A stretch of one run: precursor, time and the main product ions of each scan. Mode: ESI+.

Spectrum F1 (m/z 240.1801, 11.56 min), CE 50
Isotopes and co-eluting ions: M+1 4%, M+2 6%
mass/charge;RelativeIntensity
56.7290;1.000
79.0295;0.880
162.6360;0.910
215.2001;0.950

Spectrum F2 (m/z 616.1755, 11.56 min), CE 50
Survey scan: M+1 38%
mass/charge;RelativeIntensity
93.1111;0.180
142.9570;0.173
497.1423;0.455
498.1494;0.841
555.7551;0.176
557.1665;0.583
616.1722;1.000

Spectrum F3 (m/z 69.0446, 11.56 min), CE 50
mass/charge;RelativeIntensity
69.0447;1.000

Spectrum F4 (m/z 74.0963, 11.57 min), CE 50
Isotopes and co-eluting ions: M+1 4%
mass/charge;RelativeIntensity
46.0651;0.107
74.0964;1.000

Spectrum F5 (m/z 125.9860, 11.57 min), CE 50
mass/charge;RelativeIntensity
44.6608;0.941
64.5459;0.848
84.9597;1.000

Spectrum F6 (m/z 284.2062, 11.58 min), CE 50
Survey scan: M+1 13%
mass/charge;RelativeIntensity
81.5992;0.843
94.2449;1.000
214.2217;0.872
215.1157;0.795

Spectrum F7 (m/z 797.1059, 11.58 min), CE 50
mass/charge;RelativeIntensity
416.7343;0.751
428.0151;1.000
458.1916;0.732
482.6891;0.731
499.8319;0.697
517.6071;0.827
573.1481;0.805
585.1804;0.726
682.9069;0.792
702.6339;0.938
735.9401;0.776
775.0527;0.857
781.1486;0.711

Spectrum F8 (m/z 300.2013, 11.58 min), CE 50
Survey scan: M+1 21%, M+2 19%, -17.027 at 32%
mass/charge;RelativeIntensity
125.0400;1.000
163.3857;0.934

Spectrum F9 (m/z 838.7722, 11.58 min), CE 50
mass/charge;RelativeIntensity
91.2660;0.901
116.2005;1.000
198.2323;0.877
480.5595;0.884

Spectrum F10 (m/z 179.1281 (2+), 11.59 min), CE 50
mass/charge;RelativeIntensity
58.0651;0.152
67.0541;0.238
70.0653;0.513
84.0807;1.000
85.0644;0.151
92.0779;0.198
124.0758;0.142
147.6128;0.210
152.0707;0.310
179.1287;0.231
183.1496;0.168
228.1719;0.359
229.1542;0.286
340.2203;0.170

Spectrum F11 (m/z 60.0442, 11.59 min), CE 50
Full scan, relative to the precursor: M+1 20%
mass/charge;RelativeIntensity
42.0337;0.018
43.0178;0.364
60.0443;1.000

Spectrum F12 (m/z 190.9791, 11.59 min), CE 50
mass/charge;RelativeIntensity
44.8597;0.854
46.6437;0.924
48.9690;0.908
69.7282;1.000
114.4185;0.950
166.8362;0.902

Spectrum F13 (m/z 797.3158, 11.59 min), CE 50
mass/charge;RelativeIntensity
84.0805;0.989
95.1108;0.530
110.0710;1.000
596.3849;0.536
651.3605;0.492

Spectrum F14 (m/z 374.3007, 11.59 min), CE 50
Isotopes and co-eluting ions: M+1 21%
mass/charge;RelativeIntensity
51.2618;0.938
72.3773;0.923
190.6041;1.000
306.8139;0.918

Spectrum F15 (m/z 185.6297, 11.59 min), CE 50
mass/charge;RelativeIntensity
58.0651;0.612
59.9403;0.328
84.0810;1.000
98.0785;0.372
100.9673;0.687
117.9802;0.275

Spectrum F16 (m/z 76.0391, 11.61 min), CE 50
mass/charge;RelativeIntensity
42.9985;0.582
59.5468;0.648
62.1145;0.700
76.0397;1.000

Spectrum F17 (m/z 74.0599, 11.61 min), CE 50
mass/charge;RelativeIntensity
46.0650;1.000

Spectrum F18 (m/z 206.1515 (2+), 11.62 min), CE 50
mass/charge;RelativeIntensity
58.0650;0.247
59.0729;0.020
60.0807;0.071
70.0651;0.152
84.0807;0.291
85.0645;0.013
128.1072;0.029
138.0914;0.037
183.1491;0.025
184.1570;0.048
195.1491;0.016
206.1517;1.000
240.1703;0.017
241.1543;0.102

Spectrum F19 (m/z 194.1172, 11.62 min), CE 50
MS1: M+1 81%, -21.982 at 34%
mass/charge;RelativeIntensity
58.0652;0.290
107.0493;0.282
116.0038;0.079
135.0440;1.000
194.1164;0.482

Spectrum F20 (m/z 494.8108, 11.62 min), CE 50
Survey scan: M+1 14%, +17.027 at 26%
mass/charge;RelativeIntensity
115.4590;1.000
134.7167;0.881
309.0645;0.956
453.1707;0.993
492.9410;0.959

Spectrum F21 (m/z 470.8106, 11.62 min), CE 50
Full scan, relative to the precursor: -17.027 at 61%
mass/charge;RelativeIntensity
71.9009;1.000
109.9432;0.905
392.4464;0.908
417.4429;0.963

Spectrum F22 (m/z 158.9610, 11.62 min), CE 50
mass/charge;RelativeIntensity
44.0494;0.599
72.0809;1.000
123.9135;0.512
131.1187;0.717

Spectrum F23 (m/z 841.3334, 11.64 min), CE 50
mass/charge;RelativeIntensity
450.7483;1.000
490.8712;0.975

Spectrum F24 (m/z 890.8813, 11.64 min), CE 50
mass/charge;RelativeIntensity
423.8512;1.000
743.8119;0.876

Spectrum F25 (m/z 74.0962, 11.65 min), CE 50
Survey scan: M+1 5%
mass/charge;RelativeIntensity
46.0650;0.106
74.0964;1.000

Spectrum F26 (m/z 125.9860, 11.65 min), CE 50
mass/charge;RelativeIntensity
41.3182;0.417
46.1686;0.313
84.9595;0.409
108.0447;1.000

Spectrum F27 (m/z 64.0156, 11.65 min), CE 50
mass/charge;RelativeIntensity
44.2977;1.000
46.1620;0.987
50.4499;0.843

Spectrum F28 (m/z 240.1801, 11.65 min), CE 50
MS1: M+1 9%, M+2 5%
mass/charge;RelativeIntensity
53.8255;0.832
54.0804;0.924
61.1104;0.950
63.1599;0.847
83.6212;0.981
122.0182;1.000

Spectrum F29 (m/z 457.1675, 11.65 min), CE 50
mass/charge;RelativeIntensity
50.9322;0.757
61.0224;0.837
83.9138;0.815
87.9312;0.801
123.0850;0.719
125.8347;0.735
188.7814;0.747
244.2068;0.800
252.2759;0.770
256.2627;0.723
276.7292;0.852
324.1502;1.000
353.7769;0.807
368.0343;0.766

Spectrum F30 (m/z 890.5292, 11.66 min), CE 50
mass/charge;RelativeIntensity
474.8566;1.000

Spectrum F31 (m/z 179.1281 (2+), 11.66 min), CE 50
mass/charge;RelativeIntensity
58.0653;0.104
67.0542;0.228
70.0651;0.448
84.0807;1.000
85.0648;0.170
92.0784;0.200
96.0809;0.117
147.6125;0.256
152.0703;0.286
179.1289;0.259
183.1499;0.117
228.1707;0.402
229.1544;0.224
340.2232;0.103

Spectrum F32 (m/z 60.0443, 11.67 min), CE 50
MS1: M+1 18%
mass/charge;RelativeIntensity
42.0337;0.019
43.0178;0.353
60.0443;1.000

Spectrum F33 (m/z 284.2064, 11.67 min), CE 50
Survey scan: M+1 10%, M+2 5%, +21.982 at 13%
mass/charge;RelativeIntensity
54.9720;0.876
98.0894;0.834
112.9243;0.996
241.1170;1.000
274.2412;0.938

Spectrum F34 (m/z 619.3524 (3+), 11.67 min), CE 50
mass/charge;RelativeIntensity
186.9977;0.788
228.4162;1.000
593.5933;0.806
677.5039;0.741
806.2715;0.819

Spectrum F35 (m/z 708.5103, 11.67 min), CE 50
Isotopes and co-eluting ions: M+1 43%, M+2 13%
mass/charge;RelativeIntensity
75.9928;0.366
215.9123;0.475
327.0768;0.769
383.1399;1.000
439.2054;0.769
495.2658;0.752
551.3304;0.924

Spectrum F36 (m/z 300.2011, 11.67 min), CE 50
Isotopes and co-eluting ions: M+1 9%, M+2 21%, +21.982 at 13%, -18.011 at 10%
mass/charge;RelativeIntensity
127.8635;0.901
194.8335;0.929
245.1444;1.000
296.0066;0.881

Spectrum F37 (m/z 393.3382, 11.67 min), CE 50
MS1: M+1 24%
mass/charge;RelativeIntensity
51.2025;0.251
56.6612;0.220
67.6577;0.211
77.6857;0.237
78.5482;0.204
99.4801;0.194
251.1690;0.299
322.2523;1.000

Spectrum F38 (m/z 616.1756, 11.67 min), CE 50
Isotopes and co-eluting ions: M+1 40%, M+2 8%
mass/charge;RelativeIntensity
77.0340;0.274
203.7901;0.249
497.1448;0.591
498.1517;0.833
557.1652;0.817
616.1786;1.000

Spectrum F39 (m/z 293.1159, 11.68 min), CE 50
mass/charge;RelativeIntensity
53.8840;0.847
76.4940;0.911
97.8068;0.794
142.3557;0.910
198.3242;1.000
277.1763;0.905

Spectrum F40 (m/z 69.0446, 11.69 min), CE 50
mass/charge;RelativeIntensity
69.0447;1.000

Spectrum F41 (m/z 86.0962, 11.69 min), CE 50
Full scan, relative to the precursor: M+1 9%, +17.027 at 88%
mass/charge;RelativeIntensity
44.0495;0.230
86.0966;1.000

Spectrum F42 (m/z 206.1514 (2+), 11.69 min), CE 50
mass/charge;RelativeIntensity
58.0651;0.341
59.0730;0.028
60.0807;0.099
70.0651;0.186
84.0807;0.367
128.1073;0.037
138.0917;0.053
144.1384;0.016
183.1487;0.033
184.1569;0.058
195.1497;0.019
206.1519;1.000
240.1707;0.020
241.1544;0.120

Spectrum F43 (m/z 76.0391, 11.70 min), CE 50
mass/charge;RelativeIntensity
72.2972;0.570
76.0392;1.000

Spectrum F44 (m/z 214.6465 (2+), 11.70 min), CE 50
mass/charge;RelativeIntensity
53.3304;0.735
53.9547;0.634
55.9110;0.688
84.0808;0.844
91.2525;0.718
94.0187;0.799
103.1846;0.741
125.9975;0.757
126.3328;0.673
181.3931;0.728
187.8005;0.738
207.9779;0.732
228.1705;0.836
426.3411;1.000

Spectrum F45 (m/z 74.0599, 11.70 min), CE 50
mass/charge;RelativeIntensity
46.0650;1.000

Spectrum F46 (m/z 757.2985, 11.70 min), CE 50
mass/charge;RelativeIntensity
86.0966;0.887
110.0717;1.000
140.9719;0.690
704.9589;0.753

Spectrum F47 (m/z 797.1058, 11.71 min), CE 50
mass/charge;RelativeIntensity
667.4772;0.843
731.8704;0.857
775.3139;0.687
797.1026;1.000

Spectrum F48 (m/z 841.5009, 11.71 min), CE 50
mass/charge;RelativeIntensity
1046.9208;0.908
1057.0280;0.830
5749.3999;1.000

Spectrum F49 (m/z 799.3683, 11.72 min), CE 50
mass/charge;RelativeIntensity
84.9911;0.354
86.0965;0.457
93.0443;0.371
110.0715;1.000

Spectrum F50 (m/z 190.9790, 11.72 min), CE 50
mass/charge;RelativeIntensity
48.7978;0.549
102.1753;0.541
105.9632;1.000

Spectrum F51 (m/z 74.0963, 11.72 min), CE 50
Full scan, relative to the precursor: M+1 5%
mass/charge;RelativeIntensity
46.0650;0.105
74.0963;1.000

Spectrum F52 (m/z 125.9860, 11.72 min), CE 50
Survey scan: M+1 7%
mass/charge;RelativeIntensity
40.7233;0.553
51.2029;0.577
89.2094;0.503
95.7669;0.526
108.0442;1.000

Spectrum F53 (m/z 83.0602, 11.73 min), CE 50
mass/charge;RelativeIntensity
42.0338;1.000
83.0602;0.277

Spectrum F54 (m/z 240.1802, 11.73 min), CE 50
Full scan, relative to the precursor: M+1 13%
mass/charge;RelativeIntensity
58.0652;1.000
140.8767;0.465
152.1081;0.450

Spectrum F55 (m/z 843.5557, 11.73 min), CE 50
mass/charge;RelativeIntensity
110.0717;1.000
120.0809;0.254
328.1192;0.255
338.8349;0.280

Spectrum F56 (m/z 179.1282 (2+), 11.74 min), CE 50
mass/charge;RelativeIntensity
60.0807;0.125
67.0542;0.241
70.0650;0.458
84.0806;1.000
85.0647;0.163
92.0782;0.235
124.0757;0.103
147.6124;0.177
152.0704;0.310
179.1286;0.327
183.1487;0.143
228.1704;0.348
229.1541;0.264
340.2229;0.113

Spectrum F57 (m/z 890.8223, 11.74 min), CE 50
mass/charge;RelativeIntensity
407.6642;0.800
410.5755;0.788
566.1796;0.842
794.2399;1.000

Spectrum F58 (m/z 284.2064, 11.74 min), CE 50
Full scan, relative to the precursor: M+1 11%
mass/charge;RelativeIntensity
94.1166;1.000
120.8839;0.926
205.6762;0.899

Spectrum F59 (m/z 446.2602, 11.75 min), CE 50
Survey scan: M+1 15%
mass/charge;RelativeIntensity
57.0418;0.240
60.0224;0.180
70.0651;1.000
192.1617;0.231
349.2745;0.232
409.7870;0.189

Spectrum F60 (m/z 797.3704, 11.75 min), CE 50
mass/charge;RelativeIntensity
111.0219;0.997
128.0581;0.751
194.8658;0.786
231.7666;0.778
254.1918;1.000
499.2317;0.844

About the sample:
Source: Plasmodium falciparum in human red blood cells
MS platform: Thermo Orbitrap Exploris 240
Time: 12 h
Dose: 41 µM
Strain: PfD7-GFP
Material: red blood cells
Health: infected
This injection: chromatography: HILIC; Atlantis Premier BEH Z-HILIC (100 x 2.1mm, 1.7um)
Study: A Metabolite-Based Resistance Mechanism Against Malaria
